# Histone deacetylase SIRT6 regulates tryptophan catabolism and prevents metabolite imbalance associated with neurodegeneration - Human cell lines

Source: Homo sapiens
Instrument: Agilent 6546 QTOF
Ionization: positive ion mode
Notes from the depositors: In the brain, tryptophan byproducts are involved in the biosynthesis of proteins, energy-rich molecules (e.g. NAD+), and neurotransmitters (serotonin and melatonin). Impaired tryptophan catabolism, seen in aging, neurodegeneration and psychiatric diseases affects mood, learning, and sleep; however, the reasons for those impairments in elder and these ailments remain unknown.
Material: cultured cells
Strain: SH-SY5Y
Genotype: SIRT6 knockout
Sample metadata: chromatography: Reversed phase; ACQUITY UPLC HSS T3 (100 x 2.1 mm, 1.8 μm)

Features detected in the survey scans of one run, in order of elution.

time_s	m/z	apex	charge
505	944.996	3.3e4	2
505	955.986	2.1e4	2
507	157.170	5.6e4	-
507	537.150	4.5e4	-
508	273.167	1.1e5	1
508	789.866	9.3e4	2
508	217.154	7.0e4	-
508	481.174	6.2e4	-
508	800.856	6.1e4	2
508	811.848	2.5e4	2
508	251.185	2.2e4	-
509	146.165	2.6e4	-
510	179.063	4.0e4	-
512	122.060	1.3e5	-
512	90.976	1.0e5	-
512	230.078	6.1e4	-
512	156.042	3.4e4	-
513	137.059	4.1e4	-
514	138.055	9.5e4	-
514	440.147	7.6e4	-
514	120.044	2.8e4	-
514	619.274	1.9e4	-
514	223.094	1.9e4	-
515	229.141	1.1e5	1
515	172.042	1.0e5	-
515	116.107	2.8e4	-
515	398.171	2.0e4	-
515	207.159	1.8e4	-
517	399.027	1.0e5	1
517	639.227	8.6e4	1
517	285.130	5.9e4	-
517	220.097	5.1e4	-
517	456.985	2.3e4	-
517	775.064	2.2e4	-
517	376.187	1.7e4	-
517	852.195	1.6e4	-
518	753.082	9.7e4	1
518	347.082	9.0e4	1
518	617.245	8.0e4	1
518	393.018	7.0e4	1
518	731.100	6.6e4	-
518	159.138	6.1e4	-
518	246.021	4.1e4	2
518	417.037	3.7e4	-
518	276.063	3.2e4	-
518	230.046	3.1e4	2
518	247.021	2.4e4	-
518	311.145	2.1e4	-
518	457.988	1.9e4	-
518	914.968	1.8e4	-
518	217.522	1.8e4	-
518	257.147	1.7e4	-
519	241.104	5.1e4	-
519	188.128	3.6e4	-
519	224.125	2.7e4	-
520	683.216	1.1e5	-
520	160.042	7.3e4	-
520	661.235	7.0e4	-
520	751.135	3.1e4	-
520	148.080	1.6e4	-
522	357.087	6.8e4	-
522	132.076	4.5e4	-
522	210.112	4.3e4	-
522	749.187	3.4e4	-
522	329.152	3.2e4	-
522	232.094	3.1e4	-
522	353.380	2.6e4	-
522	216.548	2.4e4	-
522	913.022	2.4e4	-
522	454.163	2.3e4	-
522	419.062	2.0e4	-
523	362.253	8.9e4	-
523	397.080	8.0e4	1
523	183.101	2.1e4	-
523	771.169	1.9e4	-
524	410.137	6.4e4	-
524	205.083	4.6e4	-
524	207.099	4.3e4	-
524	130.122	3.3e4	-
524	167.106	1.7e4	-
525	193.083	6.8e4	-
525	243.120	1.8e4	-
527	267.156	4.1e4	-
527	188.128	3.7e4	-
527	910.776	2.8e4	-
528	332.242	6.9e4	-
528	277.118	4.7e4	-
528	142.122	3.3e4	-
529	863.018	3.0e4	-
529	987.256	2.3e4	-
530	299.109	7.8e4	1
530	206.081	4.6e4	-
530	941.201	3.2e4	-
530	863.060	3.1e4	-
530	863.102	2.7e4	-
530	985.924	2.7e4	-
530	941.609	2.6e4	-
530	991.438	2.2e4	-
530	251.125	1.9e4	-
530	805.956	1.9e4	-
